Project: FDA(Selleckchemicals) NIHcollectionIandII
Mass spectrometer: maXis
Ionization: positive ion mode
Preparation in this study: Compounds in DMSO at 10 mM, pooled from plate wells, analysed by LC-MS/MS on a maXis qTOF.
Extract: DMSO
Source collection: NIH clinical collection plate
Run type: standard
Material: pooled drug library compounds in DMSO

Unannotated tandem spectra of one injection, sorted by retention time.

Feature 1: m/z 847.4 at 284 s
(55.5,4)
(105.9,4)
(131.1,6)
(175.5,4)
(331.4,5)
(437.2,100)
(438.2,26)
(439.2,12)
(447.9,5)
(529.8,5)
(691.2,4)
(755.5,5)
(795.7,5)
(808.0,6)
(847.5,6)

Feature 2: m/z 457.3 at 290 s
(111.0,10)
(122.1,7)
(134.0,7)
(143.8,8)
(148.4,7)
(170.2,7)
(235.1,8)
(307.2,9)
(358.9,7)
(381.3,7)
(392.2,7)
(398.8,8)
(413.0,7)
(414.7,7)
(438.9,7)
(455.2,7)
(455.3,8)
(457.3,100)

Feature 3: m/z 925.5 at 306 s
(176.0,8)
(226.9,7)
(342.9,7)
(458.2,8)
(469.3,7)
(471.2,7)
(481.8,9)
(545.0,7)
(647.0,7)
(679.0,7)
(769.7,9)
(785.8,7)
(840.9,8)
(842.7,7)
(922.0,100)
(923.0,37)
(923.5,15)
(924.0,15)

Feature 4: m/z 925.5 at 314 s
(208.1,7)
(289.1,10)
(303.1,8)
(357.2,8)
(445.3,11)
(446.3,8)
(639.2,7)
(639.3,9)
(644.7,7)
(779.5,7)
(798.9,7)
(808.9,7)
(922.0,100)
(923.0,36)
(923.4,7)
(923.5,7)
(924.0,7)
(925.5,23)

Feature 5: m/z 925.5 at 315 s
(161.0,7)
(216.1,8)
(289.1,10)
(290.1,8)
(359.2,12)
(445.3,28)
(446.3,8)
(457.3,11)
(458.3,9)
(473.2,13)
(474.3,6)
(475.3,9)
(678.0,7)
(809.4,12)
(922.0,100)
(923.0,31)
(924.0,10)
(925.5,42)

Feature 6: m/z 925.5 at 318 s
(129.0,5)
(176.0,6)
(226.9,6)
(289.1,11)
(321.9,6)
(359.2,6)
(445.3,7)
(471.2,6)
(633.1,6)
(636.6,6)
(743.3,6)
(790.0,7)
(801.8,7)
(922.0,100)
(923.0,33)
(923.5,9)
(924.0,9)
(925.5,10)

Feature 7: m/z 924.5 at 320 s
(173.0,6)
(289.1,9)
(357.2,5)
(359.2,5)
(472.2,6)
(473.3,15)
(474.2,6)
(545.8,5)
(630.2,6)
(636.8,5)
(692.2,6)
(719.8,5)
(789.8,5)
(790.0,14)
(854.2,8)
(922.0,100)
(923.0,38)
(924.5,8)

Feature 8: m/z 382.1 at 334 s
(234.9,11)
(235.0,12)
(259.0,10)
(268.2,10)
(278.0,11)
(287.0,42)
(288.0,11)
(289.0,15)
(301.0,19)
(302.1,12)
(304.0,11)
(318.1,17)
(336.8,11)
(354.0,64)
(355.0,17)
(356.0,30)
(360.3,11)
(382.1,100)

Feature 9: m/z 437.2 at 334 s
(103.8,7)
(113.0,5)
(115.7,7)
(117.1,16)
(130.1,20)
(131.7,5)
(134.1,8)
(143.1,5)
(160.1,7)
(161.1,7)
(162.1,5)
(177.1,6)
(177.1,7)
(185.0,5)
(234.1,100)
(235.2,22)
(287.2,5)
(435.2,6)

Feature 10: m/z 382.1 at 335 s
(150.0,8)
(211.1,8)
(224.1,7)
(231.0,7)
(232.0,6)
(252.1,6)
(270.1,7)
(287.0,25)
(288.0,15)
(289.0,11)
(303.1,6)
(318.1,10)
(352.0,8)
(354.0,57)
(355.0,13)
(356.0,17)
(361.8,7)
(382.1,100)

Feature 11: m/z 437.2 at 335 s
(59.0,6)
(98.6,6)
(100.6,6)
(117.1,17)
(130.1,10)
(130.1,15)
(134.1,7)
(135.1,6)
(144.8,6)
(160.1,10)
(171.1,7)
(187.9,6)
(212.1,7)
(212.1,7)
(223.1,6)
(234.1,100)
(235.2,21)
(390.9,6)

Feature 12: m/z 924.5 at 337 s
(175.0,5)
(187.1,5)
(191.1,6)
(229.9,6)
(313.2,5)
(329.8,6)
(330.2,6)
(357.2,5)
(359.2,5)
(458.3,8)
(790.0,16)
(818.4,5)
(835.6,5)
(848.7,6)
(921.5,7)
(922.0,100)
(922.5,5)
(923.0,44)

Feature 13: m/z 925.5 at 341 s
(240.1,7)
(270.0,7)
(342.0,8)
(385.9,7)
(456.2,7)
(457.3,7)
(475.3,9)
(678.0,9)
(724.9,7)
(740.3,8)
(774.9,7)
(790.0,18)
(921.9,8)
(922.0,100)
(923.0,25)
(923.1,8)
(923.5,10)
(924.0,13)

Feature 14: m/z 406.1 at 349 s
(146.2,1)
(210.1,1)
(238.1,2)
(243.0,1)
(259.7,1)
(264.0,1)
(266.0,1)
(274.1,1)
(286.9,1)
(335.1,1)
(354.4,1)
(355.3,1)
(356.0,2)
(359.3,1)
(376.0,1)
(386.1,1)
(406.1,100)
(406.3,1)

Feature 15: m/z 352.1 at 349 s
(49.3,8)
(65.8,8)
(178.1,9)
(202.0,11)
(225.1,8)
(243.0,20)
(246.0,9)
(253.1,8)
(254.1,8)
(280.0,10)
(288.0,19)
(306.0,10)
(308.0,11)
(317.1,11)
(324.0,26)
(325.0,12)
(326.0,36)
(352.1,100)

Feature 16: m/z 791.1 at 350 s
(406.1,100)
(407.1,26)
(408.1,65)
(409.1,14)
(410.1,12)

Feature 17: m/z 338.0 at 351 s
(209.0,3)
(214.0,3)
(215.1,3)
(242.0,5)
(243.0,6)
(245.0,3)
(265.0,3)
(268.1,4)
(270.0,5)
(278.0,7)
(280.0,11)
(302.1,17)
(303.1,5)
(304.1,4)
(306.0,10)
(308.0,5)
(336.0,4)
(338.0,100)

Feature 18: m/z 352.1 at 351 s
(152.1,7)
(242.0,10)
(243.0,12)
(270.0,7)
(278.0,25)
(279.0,12)
(280.0,7)
(288.0,44)
(289.0,9)
(290.0,9)
(306.0,20)
(307.0,8)
(308.0,11)
(322.0,13)
(324.0,63)
(325.0,10)
(326.0,27)
(352.1,100)

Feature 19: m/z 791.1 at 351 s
(406.1,100)
(407.1,23)
(408.1,76)
(409.1,12)
(410.1,11)

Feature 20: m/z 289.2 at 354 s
(124.0,6)
(126.0,6)
(126.3,5)
(140.1,6)
(140.7,7)
(149.0,5)
(154.5,5)
(169.0,5)
(177.0,16)
(178.0,5)
(189.0,7)
(233.1,27)
(237.0,5)
(263.0,6)
(273.2,5)
(287.2,6)
(289.0,6)
(289.2,100)

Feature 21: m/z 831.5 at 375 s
(325.2,17)
(427.2,100)
(428.2,29)
(429.2,6)

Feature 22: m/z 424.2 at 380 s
(157.1,4)
(187.1,4)
(243.2,10)
(283.3,4)
(285.2,5)
(295.1,7)
(298.1,5)
(323.2,4)
(325.2,100)
(329.3,4)
(331.7,5)
(342.1,5)
(347.3,4)
(374.2,4)
(378.1,5)
(421.9,4)
(424.2,5)

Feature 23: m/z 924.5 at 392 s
(339.2,19)
(341.2,6)
(455.2,15)
(456.3,11)
(457.3,9)
(459.3,4)
(473.2,5)
(491.3,6)
(491.3,4)
(678.0,5)
(790.0,6)
(843.7,4)
(859.3,4)
(860.3,4)
(922.0,100)
(923.0,22)
(924.5,4)

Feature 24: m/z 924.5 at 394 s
(135.1,11)
(227.0,12)
(288.9,7)
(339.2,10)
(341.2,10)
(346.3,7)
(356.1,7)
(455.2,18)
(456.3,20)
(457.3,9)
(473.2,17)
(474.3,15)
(490.3,6)
(566.0,6)
(678.0,19)
(922.0,100)
(922.9,8)
(923.0,56)

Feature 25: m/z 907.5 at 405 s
(157.1,11)
(207.1,23)
(289.1,25)
(290.1,10)
(339.2,79)
(357.2,14)
(359.2,15)
(427.2,14)
(428.3,12)
(455.2,55)
(456.2,56)
(457.3,56)
(458.3,21)
(473.3,25)
(474.3,10)
(475.3,77)
(476.3,12)
(907.5,100)

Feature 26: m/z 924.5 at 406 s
(259.9,9)
(364.3,8)
(430.9,8)
(433.7,9)
(473.2,8)
(475.2,9)
(489.2,8)
(539.9,7)
(753.8,8)
(768.7,7)
(788.8,7)
(790.0,14)
(851.1,8)
(858.3,8)
(869.7,8)
(875.9,7)
(921.1,7)
(922.0,100)

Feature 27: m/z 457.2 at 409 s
(223.2,5)
(239.9,5)
(365.3,5)
(386.7,5)
(387.1,5)
(429.0,5)
(452.8,4)
(457.2,4)
(457.2,100)

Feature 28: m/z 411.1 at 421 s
(111.0,2)
(242.9,2)
(252.9,2)
(295.9,3)
(301.1,3)
(322.0,2)
(322.9,3)
(328.8,2)
(354.2,2)
(371.2,3)
(389.2,2)
(393.3,3)
(395.2,2)
(408.3,3)
(409.3,3)
(410.9,3)
(411.1,100)
(411.2,3)

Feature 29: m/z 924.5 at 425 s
(207.1,11)
(339.2,32)
(341.2,18)
(357.2,13)
(427.2,19)
(428.2,15)
(455.2,32)
(456.2,70)
(457.3,66)
(458.3,20)
(473.3,100)
(474.3,26)
(489.2,12)
(491.3,74)
(492.3,21)
(922.0,66)
(923.0,19)
(924.5,70)

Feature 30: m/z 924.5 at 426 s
(207.1,22)
(339.2,13)
(341.2,18)
(427.2,18)
(428.3,10)
(445.3,10)
(455.2,16)
(456.2,49)
(457.3,76)
(458.3,14)
(473.2,100)
(474.3,20)
(489.2,23)
(491.3,28)
(492.3,13)
(922.0,66)
(923.0,18)
(924.5,67)

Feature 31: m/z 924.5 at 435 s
(227.0,9)
(331.0,8)
(357.1,7)
(377.2,12)
(459.2,7)
(461.3,8)
(474.9,8)
(489.2,13)
(678.0,11)
(790.0,9)
(804.8,7)
(809.6,10)
(824.2,10)
(845.7,7)
(863.3,8)
(921.5,7)
(922.0,100)
(924.5,9)

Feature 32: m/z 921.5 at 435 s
(174.0,46)
(207.1,51)
(227.0,46)
(288.9,51)
(355.2,49)
(412.0,67)
(456.2,70)
(459.2,90)
(460.2,79)
(486.3,55)
(486.8,50)
(490.2,48)
(528.8,51)
(790.0,100)
(801.2,50)
(835.7,49)
(838.6,48)
(921.5,58)

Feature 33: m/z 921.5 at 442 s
(133.0,37)
(227.0,32)
(243.9,25)
(456.2,46)
(457.3,27)
(458.3,25)
(473.2,100)
(547.0,23)
(678.0,25)
(708.1,21)
(752.7,24)
(772.8,29)
(790.0,29)
(793.6,22)
(843.5,26)
(890.7,21)
(921.4,24)
(921.5,29)

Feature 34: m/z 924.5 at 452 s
(221.4,5)
(247.9,7)
(446.3,5)
(456.2,5)
(461.5,7)
(473.3,12)
(474.3,10)
(480.8,5)
(662.8,5)
(676.4,6)
(678.0,6)
(790.0,7)
(827.7,6)
(844.8,5)
(856.8,5)
(883.7,5)
(920.8,6)
(922.0,100)

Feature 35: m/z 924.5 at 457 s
(55.8,7)
(159.0,8)
(175.1,7)
(227.0,10)
(271.0,6)
(294.9,7)
(351.0,7)
(373.2,6)
(473.2,7)
(566.0,6)
(681.0,6)
(763.3,7)
(790.0,9)
(863.1,7)
(921.5,7)
(922.0,100)
(922.1,10)
(922.2,11)

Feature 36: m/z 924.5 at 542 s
(159.0,7)
(226.9,6)
(243.9,8)
(284.8,6)
(313.2,6)
(341.2,6)
(358.2,6)
(418.8,6)
(433.9,9)
(457.2,17)
(473.3,9)
(474.3,7)
(475.3,7)
(488.9,7)
(620.1,6)
(658.8,6)
(790.0,6)
(922.0,100)

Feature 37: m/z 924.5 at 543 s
(226.9,11)
(255.1,10)
(325.0,7)
(339.2,7)
(430.9,6)
(456.3,7)
(459.3,7)
(473.2,6)
(538.8,7)
(713.3,9)
(803.2,8)
(811.2,9)
(921.6,7)
(921.9,7)
(922.0,100)
(923.0,34)

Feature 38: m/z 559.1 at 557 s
(178.3,3)
(226.1,3)
(288.9,3)
(358.1,3)
(400.9,3)
(422.9,4)
(461.3,3)
(474.0,3)
(514.4,3)
(526.3,3)
(537.6,4)
(537.8,3)
(545.3,3)
(550.2,3)
(554.0,4)
(556.6,3)
(559.1,100)
(559.4,8)

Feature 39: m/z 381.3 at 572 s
(183.4,5)
(201.1,5)
(226.9,7)
(244.0,5)
(255.7,5)
(343.1,5)
(353.9,5)
(378.8,5)
(381.3,100)

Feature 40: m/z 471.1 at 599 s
(108.0,6)
(113.1,5)
(116.1,8)
(172.1,25)
(210.1,5)
(251.1,5)
(270.0,7)
(286.0,7)
(288.0,5)
(290.0,5)
(296.0,7)
(406.3,5)
(468.3,5)
(468.8,5)
(469.3,6)
(471.1,100)
(471.3,7)
(471.3,10)

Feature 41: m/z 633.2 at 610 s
(139.6,3)
(159.0,10)
(160.0,3)
(227.0,30)
(301.2,4)
(362.9,19)
(371.1,5)
(373.1,3)
(430.9,22)
(431.9,7)
(498.9,6)
(562.4,4)
(604.3,4)
(621.7,4)
(627.1,4)
(631.4,4)
(633.1,100)
(633.4,13)

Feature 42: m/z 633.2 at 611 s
(159.0,10)
(227.0,13)
(232.6,3)
(237.0,3)
(295.0,4)
(362.9,8)
(430.9,13)
(498.9,5)
(566.9,4)
(570.8,3)
(597.2,3)
(598.9,3)
(599.4,3)
(615.5,3)
(631.4,8)
(633.2,100)
(633.3,3)
(633.4,4)

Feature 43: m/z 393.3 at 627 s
(181.0,8)
(261.0,7)
(289.1,8)
(294.1,7)
(313.2,6)
(325.0,6)
(342.5,6)
(354.2,7)
(393.2,14)
(393.3,100)
(393.6,7)

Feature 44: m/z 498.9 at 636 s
(98.8,4)
(137.8,5)
(159.0,11)
(227.0,100)
(228.0,7)
(294.9,9)
(362.9,19)
(417.0,4)
(433.0,4)
(496.3,4)
(496.8,7)
(497.4,4)

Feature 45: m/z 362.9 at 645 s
(159.0,76)
(177.1,8)
(227.0,100)
(228.0,5)
(252.9,9)
(277.2,7)
(342.1,9)
(361.1,11)
(361.2,5)
(361.3,7)
(361.4,6)
(363.2,10)
(363.2,11)
(363.2,8)

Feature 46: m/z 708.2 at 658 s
(160.0,10)
(283.2,8)
(355.3,9)
(371.2,10)
(420.9,9)
(430.9,11)
(432.9,11)
(434.3,10)
(436.9,8)
(498.9,12)
(499.9,8)
(500.9,8)
(583.9,10)
(651.9,8)
(686.8,11)
(705.5,19)
(706.5,9)
(708.2,100)

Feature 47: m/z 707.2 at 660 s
(159.0,5)
(227.0,28)
(228.0,6)
(242.9,4)
(265.1,4)
(320.9,4)
(362.9,5)
(363.9,3)
(430.9,9)
(500.9,3)
(566.9,4)
(581.1,3)
(593.6,4)
(635.9,3)
(705.5,11)
(707.2,100)
(707.3,4)
(707.5,7)

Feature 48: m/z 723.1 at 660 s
(174.9,7)
(226.9,10)
(228.0,7)
(230.7,10)
(277.2,8)
(363.9,7)
(385.2,7)
(399.3,9)
(430.9,17)
(447.9,21)
(472.9,7)
(660.8,8)
(697.8,8)
(699.4,8)
(719.5,10)
(721.5,18)
(721.6,7)
(723.1,100)

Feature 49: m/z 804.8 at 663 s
(227.0,100)
(228.0,16)
(236.9,10)
(362.9,31)
(363.9,9)
(364.9,9)
(420.9,11)
(430.9,35)
(431.9,15)
(434.9,9)
(461.5,9)
(498.9,28)
(554.8,12)
(566.9,18)
(605.0,9)
(664.9,10)
(669.2,10)
(804.6,11)

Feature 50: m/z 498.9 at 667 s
(144.1,5)
(159.0,18)
(227.0,100)
(229.0,5)
(294.9,5)
(362.9,18)
(430.9,8)
(496.3,5)
(496.8,4)

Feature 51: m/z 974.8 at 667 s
(194.0,10)
(227.0,100)
(228.0,8)
(362.9,37)
(363.9,8)
(378.9,8)
(424.3,9)
(430.9,30)
(431.9,22)
(498.9,9)
(566.9,8)
(634.9,17)
(702.9,18)
(770.8,19)
(906.8,11)
(906.8,8)
(908.8,11)
(974.8,9)

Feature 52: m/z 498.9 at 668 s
(159.0,33)
(159.0,6)
(174.8,6)
(227.0,100)
(228.0,5)
(229.0,6)
(258.0,7)
(294.9,9)
(362.9,30)
(364.9,7)
(431.9,7)
(497.4,4)

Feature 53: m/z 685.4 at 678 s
(159.0,6)
(172.1,6)
(216.9,5)
(226.9,8)
(235.1,6)
(297.2,6)
(335.9,7)
(352.8,7)
(430.9,5)
(481.2,6)
(600.0,6)
(600.8,7)
(676.6,6)
(685.4,8)
(685.4,100)
(685.6,6)

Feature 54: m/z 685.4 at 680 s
(200.9,4)
(227.0,12)
(243.5,6)
(306.9,5)
(362.9,4)
(407.0,4)
(411.9,5)
(416.9,4)
(430.9,8)
(537.9,5)
(555.5,5)
(608.9,5)
(616.3,4)
(654.4,4)
(663.7,5)
(683.1,4)
(683.5,4)
(685.4,100)

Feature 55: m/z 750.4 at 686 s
(132.0,13)
(227.0,15)
(255.8,10)
(298.9,10)
(362.9,10)
(430.9,11)
(474.8,11)
(498.9,10)
(537.3,10)
(569.2,13)
(692.8,9)
(693.4,11)
(709.4,100)
(710.4,49)
(711.4,41)
(712.4,11)
(716.3,11)
(746.9,10)

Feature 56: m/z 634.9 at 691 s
(56.6,6)
(96.8,5)
(144.7,5)
(159.0,32)
(226.1,5)
(227.0,100)
(228.0,6)
(294.9,9)
(362.9,87)
(363.9,6)
(430.9,86)
(431.9,8)
(432.9,7)
(498.9,22)
(502.9,5)
(566.9,8)
(570.5,4)
(634.9,11)

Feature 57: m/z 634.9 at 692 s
(159.0,43)
(160.0,8)
(227.0,100)
(228.0,9)
(294.9,22)
(357.1,7)
(362.9,77)
(363.9,12)
(364.9,9)
(422.9,6)
(430.9,93)
(431.9,15)
(432.9,8)
(493.7,7)
(498.9,23)
(566.9,22)
(631.4,7)
(633.1,6)

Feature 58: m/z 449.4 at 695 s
(118.2,5)
(142.2,5)
(142.9,4)
(179.0,5)
(190.0,5)
(222.1,6)
(227.0,14)
(242.9,8)
(243.0,5)
(243.9,5)
(259.0,7)
(261.0,5)
(311.9,7)
(313.1,5)
(403.2,5)
(445.8,5)
(449.2,8)
(449.4,100)

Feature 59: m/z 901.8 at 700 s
(159.0,14)
(218.9,6)
(227.0,100)
(300.9,6)
(336.9,7)
(354.9,12)
(362.9,30)
(430.9,15)
(495.9,6)
(498.9,17)
(556.9,6)
(566.9,11)
(567.0,6)
(634.9,10)
(702.9,17)
(770.9,14)
(838.8,8)
(898.6,12)

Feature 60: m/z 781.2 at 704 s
(135.0,8)
(156.8,7)
(159.0,7)
(227.0,30)
(242.9,7)
(244.9,7)
(306.9,7)
(323.2,7)
(363.0,7)
(430.9,19)
(498.9,10)
(500.9,7)
(643.1,7)
(652.9,7)
(702.9,7)
(738.9,10)
(779.5,7)
(781.2,100)

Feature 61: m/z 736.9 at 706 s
(159.0,17)
(227.0,100)
(228.0,10)
(229.0,10)
(294.9,9)
(354.7,11)
(362.9,29)
(430.9,40)
(455.8,9)
(498.9,11)
(514.9,9)
(566.9,23)
(604.4,10)
(668.6,9)
(669.5,10)
(733.6,13)
(734.5,9)
(736.5,11)

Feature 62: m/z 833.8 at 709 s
(91.0,12)
(159.0,14)
(213.5,9)
(216.9,9)
(227.0,100)
(228.0,7)
(294.9,15)
(362.9,39)
(363.9,8)
(381.3,12)
(430.9,21)
(493.3,8)
(566.9,19)
(634.9,20)
(645.8,9)
(696.1,9)
(702.9,21)
(703.9,11)

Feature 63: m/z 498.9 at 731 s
(91.0,4)
(159.0,31)
(161.0,4)
(162.9,5)
(227.0,100)
(228.0,8)
(362.9,41)
(430.9,8)
(496.8,5)
(497.2,5)
(497.3,5)
(498.9,6)

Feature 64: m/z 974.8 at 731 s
(159.0,14)
(216.9,9)
(227.0,100)
(242.9,7)
(294.9,9)
(362.9,45)
(430.9,46)
(634.9,11)
(702.9,19)
(703.9,7)
(704.9,7)
(770.8,19)
(771.8,7)
(772.9,11)
(838.8,7)
(840.8,8)
(906.8,7)
(974.8,10)

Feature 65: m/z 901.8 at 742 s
(128.2,11)
(159.0,14)
(206.1,9)
(226.5,11)
(227.0,100)
(228.0,14)
(263.1,11)
(294.9,16)
(354.9,20)
(362.9,33)
(430.9,32)
(533.4,9)
(566.9,19)
(634.9,23)
(702.9,14)
(766.4,11)
(770.9,18)
(898.6,10)

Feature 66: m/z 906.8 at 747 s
(159.0,13)
(227.0,100)
(228.0,7)
(294.9,7)
(362.9,37)
(430.9,15)
(432.9,7)
(498.9,14)
(566.9,19)
(634.9,21)
(702.9,23)
(703.9,7)
(704.9,9)
(770.9,20)
(771.9,12)
(834.8,7)
(838.9,10)
(906.8,13)
